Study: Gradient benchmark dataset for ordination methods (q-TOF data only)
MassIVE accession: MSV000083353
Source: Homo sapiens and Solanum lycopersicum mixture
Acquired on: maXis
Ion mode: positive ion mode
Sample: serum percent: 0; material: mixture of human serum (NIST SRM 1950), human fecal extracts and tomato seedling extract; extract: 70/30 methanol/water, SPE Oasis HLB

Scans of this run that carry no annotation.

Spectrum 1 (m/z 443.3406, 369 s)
95.086 15
105.068 10
109.098 12
121.098 8
133.101 8
135.114 19
147.116 15
149.094 24
163.148 7
165.089 100
173.132 10
175.110 18
177.089 11
189.161 13
203.109 18
203.178 15
205.123 13
215.177 9
219.172 11
231.137 10
441.339 15
443.345 14

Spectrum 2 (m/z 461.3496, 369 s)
91.056 8
99.045 7
109.100 24
110.073 7
137.095 8
149.094 9
151.070 10
163.109 9
165.091 100
166.093 12
177.092 10
187.148 8
189.041 8
189.130 14
191.104 12
201.163 9
203.107 14
205.119 27
217.119 8
221.118 12
231.138 11
425.328 9

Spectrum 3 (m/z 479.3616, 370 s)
98.983 5
109.099 15
124.999 5
149.096 10
151.074 5
155.011 9
163.112 11
165.090 100
166.096 12
177.089 16
184.072 12
187.112 6
189.126 6
191.104 14
203.106 19
203.141 9
205.123 31
206.126 6
217.121 8
231.135 14
327.291 5
425.344 5

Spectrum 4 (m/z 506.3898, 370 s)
104.105 100
105.108 6
132.100 32
133.104 2
165.086 2
219.132 1
251.026 1
503.362 5
504.353 1

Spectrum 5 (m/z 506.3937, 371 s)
86.094 1
104.105 100
105.108 3
132.101 31
133.104 2

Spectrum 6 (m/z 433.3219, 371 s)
95.083 20
105.068 20
107.085 20
137.058 26
145.100 31
147.115 25
159.117 53
161.131 49
171.118 21
177.090 34
187.146 23
189.167 29
199.146 22
213.164 26
253.197 40
255.212 19
271.205 63
273.218 29
283.238 33
301.255 24
397.307 100
398.314 32

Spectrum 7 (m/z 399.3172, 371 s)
81.066 5
107.084 5
115.957 14
116.969 5
118.968 5
133.097 4
133.970 7
137.057 100
137.130 5
149.131 4
151.072 6
163.078 14
173.102 6
173.134 5
177.091 42
178.091 5
189.094 8
191.104 26
192.112 7
219.139 5
254.929 4
339.223 5

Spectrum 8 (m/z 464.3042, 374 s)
95.084 6
124.085 4
131.085 4
136.075 4
149.095 12
150.097 6
151.074 5
155.007 4
165.052 5
165.092 4
175.114 6
189.127 14
203.177 4
236.127 8
237.129 5
292.301 100
293.303 28
310.309 25
311.313 6
327.291 4
390.271 10
446.305 4

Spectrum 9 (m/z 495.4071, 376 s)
107.073 53
109.101 55
135.116 96
137.130 64
155.013 94
165.088 49
173.022 53
179.068 55
184.075 100
187.146 99
189.161 78
201.163 72
229.046 72
233.073 58
327.299 72
335.163 49
351.188 56
455.321 51
493.321 49

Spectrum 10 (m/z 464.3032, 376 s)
81.070 1
84.077 1
95.085 4
98.097 2
98.982 2
109.096 1
121.098 2
138.123 1
149.093 3
155.009 7
163.145 2
189.131 2
196.204 1
292.300 100
293.302 27
294.310 1
310.309 30
311.312 6
390.275 8
391.272 1
446.299 2
461.306 1

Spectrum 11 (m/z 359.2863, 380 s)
93.067 22
95.083 40
105.068 21
107.084 58
109.099 38
119.085 19
121.099 59
123.115 16
133.100 31
135.115 100
145.099 18
147.114 27
149.132 72
161.129 19
163.147 21
177.128 30
177.161 18
181.120 17
195.137 28
203.177 23
249.182 19
263.201 14

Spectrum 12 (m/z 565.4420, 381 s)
107.082 11
135.114 24
137.134 13
149.131 28
151.110 10
161.130 10
163.148 23
177.127 11
177.163 18
187.149 11
189.162 12
195.136 25
205.160 10
209.151 11
235.171 13
245.227 13
249.185 24
263.198 19
323.272 36
341.283 34
359.294 100
360.298 26

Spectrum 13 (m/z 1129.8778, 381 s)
135.115 5
149.131 4
163.146 4
169.121 4
177.162 4
191.180 4
195.136 6
209.151 3
223.168 3
231.209 3
245.225 6
249.184 6
263.197 5
277.215 3
323.272 13
324.276 3
341.284 27
342.288 7
359.294 100
360.297 20
361.301 3
377.304 5

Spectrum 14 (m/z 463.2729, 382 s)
95.083 8
98.985 11
107.083 5
109.099 13
123.115 7
127.013 11
131.083 5
135.116 5
137.132 5
149.095 25
149.131 6
150.097 10
155.011 18
161.133 6
165.087 7
175.145 4
183.044 11
263.236 8
292.299 11
293.301 5
337.273 100
338.278 19

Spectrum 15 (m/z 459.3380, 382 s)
95.083 6
109.101 5
121.103 13
149.095 100
149.130 5
150.100 8
161.126 4
163.144 5
165.090 12
173.131 4
187.142 4
189.152 3
190.167 4
213.163 5
253.194 5
337.279 8
397.235 3
415.256 7
416.248 5
433.259 11
451.272 5
457.326 6

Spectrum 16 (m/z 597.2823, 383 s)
86.094 6
112.075 11
135.042 14
159.046 6
169.062 30
175.041 10
187.074 6
192.101 6
197.061 12
199.076 12
201.055 31
227.068 100
228.077 10
253.086 10
260.126 15
286.143 46
301.154 6
310.147 9
312.156 25
313.163 12
512.203 12
595.282 10

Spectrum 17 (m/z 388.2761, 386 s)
91.056 10
107.046 12
119.084 13
123.043 100
123.119 10
135.112 8
145.064 10
163.073 19
165.089 9
173.129 7
259.086 8
303.201 12

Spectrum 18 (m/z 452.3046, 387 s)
91.043 3
123.117 3
137.056 18
140.992 4
155.009 5
157.083 3
165.094 7
177.091 9
191.104 4
205.125 4
280.301 100
281.304 15
298.307 33
299.318 8
325.203 4
341.203 4
360.255 3
378.268 5
379.298 3
421.341 3
434.298 4
452.306 4

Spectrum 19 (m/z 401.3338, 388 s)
107.049 16
107.082 28
109.099 16
115.963 36
121.099 15
123.042 67
131.048 24
133.097 20
135.079 16
137.058 100
147.117 15
151.074 43
159.116 16
163.074 41
173.057 15
173.132 18
177.091 77
185.097 15
187.145 17
191.107 42
213.166 22
331.952 15

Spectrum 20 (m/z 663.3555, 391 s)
133.096 5
165.089 6
175.143 4
183.146 6
195.099 5
197.129 4
203.177 4
210.972 4
229.155 100
230.158 10
289.128 4
413.186 5
414.175 4
491.265 12
492.268 6
547.331 4
622.032 5

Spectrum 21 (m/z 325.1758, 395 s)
84.955 5
141.982 4
151.018 5
172.953 5
179.989 4
181.069 54
183.074 5
205.077 5
208.130 4
239.129 12
254.285 9
257.142 36
258.143 5
275.118 5
275.154 100
276.154 9
293.164 11
304.187 5

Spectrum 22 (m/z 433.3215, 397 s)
105.070 2
121.100 2
135.116 3
145.102 3
147.115 11
149.132 4
159.115 8
161.132 54
162.135 9
163.110 4
173.131 8
199.147 3
253.192 3
255.211 49
256.213 7
271.206 3
273.220 100
274.224 20
275.226 3
357.274 3
415.322 9
416.323 3

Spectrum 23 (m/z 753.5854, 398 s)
135.115 7
149.131 10
163.147 9
177.163 7
181.121 4
191.179 4
195.137 10
203.179 4
205.158 4
209.152 8
223.168 5
235.169 4
245.225 5
249.184 10
263.200 8
277.216 4
323.272 12
341.283 18
342.287 5
359.293 100
360.298 28
361.301 3

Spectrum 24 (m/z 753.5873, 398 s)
121.099 4
135.115 7
149.131 11
163.147 9
177.163 7
181.122 5
191.179 4
195.137 13
203.178 4
205.159 4
209.153 8
217.195 4
223.169 5
235.168 4
245.226 5
249.185 10
263.200 8
323.272 12
341.283 18
342.286 5
359.294 100
360.297 28

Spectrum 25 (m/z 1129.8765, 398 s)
135.116 1
149.131 3
163.147 2
169.121 2
177.163 2
191.179 2
195.137 3
205.194 1
209.153 3
223.169 3
237.184 2
245.226 2
249.184 3
263.200 3
277.216 2
323.273 5
341.283 14
342.287 3
359.294 100
360.297 25
361.300 3
699.571 2

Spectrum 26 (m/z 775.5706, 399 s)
149.132 2
163.147 1
177.164 2
209.154 1
217.193 2
263.202 1
323.277 2
341.284 2
359.294 17
360.296 4
367.334 2
385.343 3
399.286 100
400.289 26
401.296 3
415.252 3
433.260 4
434.274 1
451.267 2
755.530 2
756.534 2
773.543 2

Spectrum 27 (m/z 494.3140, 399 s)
98.982 36
109.100 5
121.096 4
155.009 100
163.145 3
173.020 11
179.064 3
184.071 6
203.015 3
203.143 3
229.047 7
239.238 3
261.256 4
289.218 3
322.310 15
331.077 6
353.306 65
354.308 8
355.320 3
415.212 3
433.260 5
451.272 4

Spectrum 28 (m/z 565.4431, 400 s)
95.084 12
109.100 13
121.100 15
135.116 30
149.131 38
163.147 23
167.104 8
177.164 14
181.121 12
189.163 14
195.137 27
203.179 14
205.158 7
209.154 15
217.195 8
223.171 7
249.183 20
263.201 17
323.271 19
341.282 17
359.294 100
360.298 24

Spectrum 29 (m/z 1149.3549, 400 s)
149.132 4
163.147 5
195.137 4
249.183 5
341.283 11
357.279 9
359.294 100
360.298 27
361.301 4
399.286 61
400.290 12
557.410 6
557.911 4
755.528 34
756.533 17
757.537 7
772.573 4
773.539 19
774.541 10
791.550 5
1113.811 6
1114.818 5

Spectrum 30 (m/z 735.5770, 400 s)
121.100 7
135.116 12
149.132 16
163.147 10
177.160 8
181.119 7
195.138 15
203.179 8
205.159 8
209.153 7
217.194 6
223.171 7
235.169 7
245.225 9
249.185 12
263.202 12
323.274 29
324.274 6
341.283 21
342.285 6
359.295 100
360.295 21

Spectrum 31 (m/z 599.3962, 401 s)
137.093 8
145.098 10
147.081 10
151.076 15
157.100 8
163.111 8
165.089 60
171.114 13
183.115 14
185.129 10
203.143 31
211.148 8
221.152 100
222.153 12
223.148 8
247.168 14
285.186 7
287.200 16
299.203 7
365.244 7
419.292 8
599.397 14

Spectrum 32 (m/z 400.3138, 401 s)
95.084 32
107.084 65
109.100 46
121.100 48
133.099 30
135.116 100
147.115 33
149.132 84
161.131 39
163.148 44
177.163 33
187.147 35
189.164 34
195.137 26
203.177 24
209.154 25
213.163 27
249.186 25
263.197 24
323.273 70
341.283 24
359.294 60

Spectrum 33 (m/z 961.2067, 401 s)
163.147 8
177.163 10
195.141 6
245.230 7
249.179 9
263.200 8
267.268 33
268.272 10
323.278 9
341.303 84
342.307 15
359.298 100
360.297 26
399.288 39
400.284 8
415.255 12
433.262 10
755.525 26
756.529 17
757.513 8
773.557 16
774.534 10

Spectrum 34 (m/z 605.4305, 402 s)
135.115 11
149.132 15
156.047 77
157.048 17
173.071 21
177.161 18
184.042 74
189.162 10
195.140 11
201.070 28
229.153 100
230.156 11
332.162 24
333.169 12
359.294 57
360.297 12
397.243 22
415.249 90
416.255 28
433.260 71
434.270 23
451.270 22

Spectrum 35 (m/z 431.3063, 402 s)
133.100 52
145.098 23
147.116 58
149.094 83
151.074 91
159.116 26
161.130 45
173.132 58
175.144 27
179.036 33
185.132 32
187.146 72
191.104 27
255.210 100
273.220 86
281.223 47
299.236 86
300.241 31
395.295 68
396.296 28
413.301 56
429.317 90

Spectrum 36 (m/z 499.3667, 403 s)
98.982 3
100.038 3
104.109 4
124.035 4
125.059 3
155.020 4
179.108 3
184.948 5
186.058 3
397.243 5
407.222 4
415.250 23
433.267 32
434.274 4
438.317 4
451.273 51
452.278 10
469.361 24
470.367 16
497.309 3
497.353 10
499.374 100

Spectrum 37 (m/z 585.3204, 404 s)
95.081 12
97.101 11
109.098 5
111.111 6
123.116 5
135.110 5
137.129 6
161.127 5
190.999 10
223.094 9
237.120 5
267.268 38
268.268 9
285.281 13
297.215 5
299.220 6
341.304 100
342.309 25
343.302 5
359.319 6
558.032 21
559.025 7

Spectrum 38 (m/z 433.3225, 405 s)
121.099 6
133.098 6
135.115 7
145.101 9
147.116 25
151.072 9
159.116 11
161.131 24
173.130 12
191.107 5
199.148 7
213.161 5
255.211 92
256.214 17
271.207 6
273.222 100
274.225 21
287.195 7
289.214 6
395.293 5
415.322 11
433.329 4

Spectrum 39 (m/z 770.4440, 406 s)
145.057 100
191.044 15
217.123 15
327.099 17
353.197 22
363.208 23
386.278 16
401.332 15
425.342 21
429.314 36
429.381 30
445.371 27
455.301 19
485.334 17
502.367 16
503.356 33
520.382 36
521.382 14
576.394 22
623.401 56
624.390 18
677.416 20

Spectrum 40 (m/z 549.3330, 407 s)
147.117 1
171.112 2
180.100 10
191.145 2
197.080 1
213.115 1
229.168 6
230.178 2
242.994 2
255.145 2
257.127 5
257.164 100
258.137 2
258.167 15
422.243 5
423.254 3
426.267 1
497.362 1
513.318 1
547.255 2
547.320 1
547.359 2

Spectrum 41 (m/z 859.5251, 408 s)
133.084 61
141.053 44
155.025 39
169.025 74
183.046 47
201.164 45
248.205 48
313.276 100
397.205 43
400.324 43
409.219 38
413.373 63
433.334 71
471.343 71
473.299 41
497.312 40
527.132 42
619.326 40

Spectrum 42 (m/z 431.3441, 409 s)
123.079 4
135.115 4
143.085 4
147.116 13
151.075 100
152.078 7
157.099 4
161.132 65
162.141 4
165.088 7
177.092 6
191.105 28
192.106 4
201.161 4
205.122 9
253.196 27
255.210 7
271.205 39
272.206 4
273.220 4
289.216 63
290.216 6

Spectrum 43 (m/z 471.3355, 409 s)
117.024 20
133.098 21
145.101 21
149.136 19
159.088 21
161.044 20
162.977 20
165.091 56
180.179 20
185.133 22
205.118 19
205.184 21
209.053 20
209.076 20
242.192 19
286.143 20
294.281 19
295.077 19
321.278 100
427.353 18
451.218 23

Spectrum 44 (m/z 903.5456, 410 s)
87.042 18
135.117 18
155.072 24
229.155 19
249.102 18
291.238 20
334.141 24
366.211 18
455.319 20
456.249 19
456.300 17
457.206 21
470.342 31
471.303 28
471.347 100
472.348 28
473.277 24
492.342 18
528.300 17
547.374 22
622.027 38
841.481 25

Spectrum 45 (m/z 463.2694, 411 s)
98.982 22
109.101 12
121.064 12
121.096 14
149.096 100
150.098 16
151.074 33
165.090 35
177.091 15
183.040 18
189.132 32
191.117 13
204.982 19
205.124 20
213.163 12
215.088 13
246.110 20
269.190 12
271.151 14
401.276 15
460.767 18
463.269 29

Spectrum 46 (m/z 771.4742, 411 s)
138.090 2
163.112 1
167.068 3
174.992 2
309.134 1
328.095 2
375.242 2
397.269 9
398.283 2
404.354 2
415.283 5
445.366 2
471.344 4
472.349 2
503.327 2
578.412 1
623.400 4
624.394 1
625.416 1
641.409 2
768.502 2
771.484 100

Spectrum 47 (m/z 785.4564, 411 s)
99.045 3
110.025 3
121.106 3
184.072 20
217.102 3
227.133 4
245.039 3
285.160 3
302.214 3
353.100 2
353.197 4
471.347 4
727.469 3
785.466 100

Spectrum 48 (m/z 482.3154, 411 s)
98.984 7
109.099 10
133.088 4
137.090 6
155.008 21
165.093 5
173.133 16
183.115 4
187.148 16
191.177 8
215.180 5
217.199 4
233.153 4
247.164 7
251.101 4
310.308 16
311.312 5
341.254 4
341.304 100
342.314 11
479.307 5
480.321 6

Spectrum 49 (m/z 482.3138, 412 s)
95.086 3
98.983 8
109.099 4
110.103 3
111.115 3
149.092 2
155.009 6
171.112 2
173.131 3
185.126 3
187.145 6
191.179 3
199.144 2
203.179 2
216.063 3
247.173 3
267.272 3
310.310 19
311.313 3
341.303 100
342.307 28
343.303 2

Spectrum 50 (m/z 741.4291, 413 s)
105.067 1
107.083 1
335.182 1
389.173 1
487.373 1
489.371 1
506.260 1
579.319 3
580.331 1
581.435 1
683.447 2
741.439 100

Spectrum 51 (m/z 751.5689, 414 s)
135.115 6
147.117 4
149.132 7
161.133 6
163.147 4
175.146 5
195.138 5
201.163 3
229.159 5
243.213 4
319.220 3
321.258 6
323.277 5
339.268 23
340.272 7
341.284 6
357.277 100
358.281 28
359.292 16
360.299 4
375.288 36
376.292 7

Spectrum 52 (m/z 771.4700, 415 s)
339.266 1
357.277 4
358.281 1
397.270 100
398.274 25
399.272 3
449.260 2

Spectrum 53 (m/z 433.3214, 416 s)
105.067 2
113.058 2
121.099 4
135.117 4
145.100 5
147.116 13
151.073 4
159.115 6
161.131 16
173.131 7
185.131 2
187.148 2
199.147 4
213.163 3
255.210 100
256.214 19
273.221 75
274.224 13
357.278 6
415.320 12
416.322 3
431.246 3

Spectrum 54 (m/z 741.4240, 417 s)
357.278 84
655.331 50
683.436 100
684.437 89

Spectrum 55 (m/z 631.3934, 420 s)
87.044 12
89.060 12
91.057 11
103.038 100
119.050 15
119.069 12
121.058 19
121.096 17
131.064 19
147.076 31
159.115 13
163.085 13
165.088 44
175.099 13
209.121 13
221.152 12
247.205 82
248.210 15
291.232 49
292.236 17
469.129 12
629.319 11

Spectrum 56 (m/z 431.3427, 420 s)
109.100 2
111.042 2
123.079 3
123.115 2
145.098 2
147.115 2
149.095 5
151.074 100
152.078 8
159.115 2
161.133 2
165.091 3
173.095 2
176.085 3
177.090 12
178.091 2
191.106 59
192.110 6
205.123 16
206.126 4
255.208 10
273.221 6

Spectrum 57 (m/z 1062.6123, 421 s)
104.101 72
109.023 53
180.103 64
184.067 79
267.165 75
383.127 55
389.164 54
487.276 72
524.378 100
622.022 80
697.383 49
1035.674 48

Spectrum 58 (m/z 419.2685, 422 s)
98.977 22
105.070 42
109.098 31
111.081 22
119.085 37
121.062 39
133.105 41
147.116 26
149.132 24
155.009 55
161.128 48
183.038 23
185.006 22
197.134 24
255.216 24
257.221 32
273.221 35
293.134 35
294.142 25
321.208 40
339.224 100
357.235 37

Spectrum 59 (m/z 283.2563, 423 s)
81.066 14
91.052 25
93.068 60
95.084 84
97.064 78
97.098 50
105.067 16
107.084 85
109.100 60
111.080 40
111.116 29
121.101 100
123.113 16
125.094 20
135.116 87
139.111 22
149.132 58
153.125 20
163.149 29
177.164 38
195.173 14
247.242 28

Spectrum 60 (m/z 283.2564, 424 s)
81.069 16
91.052 22
93.068 84
95.083 73
97.062 59
97.098 24
107.083 100
109.098 53
111.078 30
111.115 15
121.099 98
123.114 16
125.094 21
135.115 95
136.119 16
139.109 26
149.131 61
153.125 19
163.146 29
177.164 19
191.177 13
247.240 14

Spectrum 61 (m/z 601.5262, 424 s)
121.099 10
125.094 9
135.115 17
139.110 16
149.131 20
153.126 17
163.147 18
167.142 15
177.163 16
181.158 16
185.152 8
191.179 13
195.173 14
199.169 9
209.189 11
213.184 9
247.241 76
248.245 15
265.252 100
266.256 20
283.262 65
284.266 14

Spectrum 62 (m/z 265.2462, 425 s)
79.053 13
81.064 19
91.051 62
93.069 100
95.084 93
97.060 39
97.096 18
107.085 69
109.100 74
111.081 37
111.114 21
121.100 95
123.115 31
125.096 12
135.116 81
136.119 15
139.110 14
149.131 39
163.148 46
177.162 15
191.176 15
247.243 40

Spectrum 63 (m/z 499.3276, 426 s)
186.060 2
187.071 5
195.097 4
197.076 1
223.132 1
265.178 2
317.244 13
318.246 3
335.254 100
336.260 28
337.266 3
366.234 1
410.313 1
480.318 13
481.328 67
482.329 20
483.337 4
497.320 3
497.364 4
